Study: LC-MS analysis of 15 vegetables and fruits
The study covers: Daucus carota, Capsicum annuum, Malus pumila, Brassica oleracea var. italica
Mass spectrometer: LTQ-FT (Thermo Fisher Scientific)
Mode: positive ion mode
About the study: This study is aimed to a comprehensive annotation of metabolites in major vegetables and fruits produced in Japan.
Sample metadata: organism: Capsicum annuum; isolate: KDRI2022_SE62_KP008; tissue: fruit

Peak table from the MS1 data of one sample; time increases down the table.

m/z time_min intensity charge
265.015 9.77 1.3e6 1
241.999 9.77 8.1e5 1
423.954 9.77 3.4e5 -
280.993 9.88 5.5e5 1
257.977 9.88 3.8e5 -
192.061 9.88 3.5e5 -
677.022 9.88 2.8e5 -
673.218 9.88 2.7e5 -
675.751 9.88 2.7e5 -
642.831 10.67 4.8e5 -
558.870 10.67 3.3e5 -
390.947 10.67 2.9e5 -
542.731 10.75 6.0e5 -
626.693 10.75 4.2e5 -
710.655 10.75 3.2e5 -
544.729 10.75 3.1e5 -
628.691 10.75 2.8e5 -
296.803 10.89 5.1e5 -
380.765 10.89 5.1e5 -
464.726 10.89 4.3e5 -
548.688 10.89 4.1e5 -
212.842 10.89 3.2e5 -
632.648 10.96 3.9e5 -
634.647 10.96 2.7e5 -
710.654 11.10 7.8e5 1
544.730 11.10 6.9e5 -
880.577 11.10 4.6e5 -
542.827 11.10 3.5e5 -
504.871 11.10 3.0e5 -
626.787 11.10 2.9e5 -
290.847 11.17 1.6e6 1
542.731 11.17 1.3e6 -
458.770 11.17 1.2e6 -
374.808 11.17 1.1e6 -
626.693 11.17 1.0e6 1
206.886 11.17 6.1e5 -
794.621 11.17 5.7e5 -
878.580 11.17 5.4e5 -
460.768 11.17 5.0e5 -
796.618 11.17 4.8e5 -
376.806 11.17 3.9e5 -
716.617 11.24 5.1e5 1
800.581 11.24 3.6e5 -
802.573 11.24 2.9e5 1
886.537 11.24 2.9e5 -
342.819 11.30 5.5e5 -
189.159 11.36 4.1e5 -
381.079 11.43 1.9e6 -
399.144 11.50 6.8e5 -
448.165 11.50 5.1e5 -
723.195 11.50 3.9e5 -
475.176 11.54 4.4e6 -
305.134 11.54 2.0e6 -
583.175 11.54 1.1e6 -
451.121 11.54 2.9e5 -
265.114 11.58 1.8e6 -
489.192 11.70 6.0e5 -
648.204 11.70 3.3e5 -
293.145 11.75 2.0e6 1
147.076 11.75 6.4e5 -
184.073 11.75 3.8e5 -
367.138 11.81 7.0e5 -
330.142 11.81 3.2e5 -
446.186 11.97 2.8e5 -
490.175 12.06 5.4e5 -
441.100 12.11 3.0e5 -
685.238 12.15 6.8e5 1
667.228 12.20 7.6e5 1
505.174 12.20 4.1e5 1
309.129 12.20 3.9e5 1
343.123 12.24 1.8e6 1
279.047 12.24 3.0e5 -
705.184 12.33 2.7e5 1
487.165 12.38 1.2e6 1
289.091 12.38 7.4e5 -
525.121 12.38 7.2e5 1
363.068 12.38 4.6e5 -
342.139 12.38 3.7e5 -
811.271 12.38 3.5e5 1
325.112 12.43 2.1e7 1
649.217 12.43 7.0e6 1
687.173 12.43 4.6e5 1
307.101 12.43 2.6e5 -
146.081 12.48 7.9e5 -
677.019 12.48 2.8e5 -
291.155 12.53 3.4e5 -
673.220 12.53 2.7e5 -
675.748 12.53 2.7e5 -
427.094 12.59 1.1e6 1
723.193 12.59 3.9e5 1
727.224 12.59 3.7e5 2
556.167 12.59 2.7e5 -
358.170 12.83 3.5e5 -
293.063 12.87 6.0e5 1
509.207 12.92 3.7e5 -
255.107 12.92 2.9e5 -
543.131 12.97 7.3e5 1
286.092 13.02 1.9e6 1
487.165 13.02 3.1e5 1
649.216 13.02 2.8e5 -
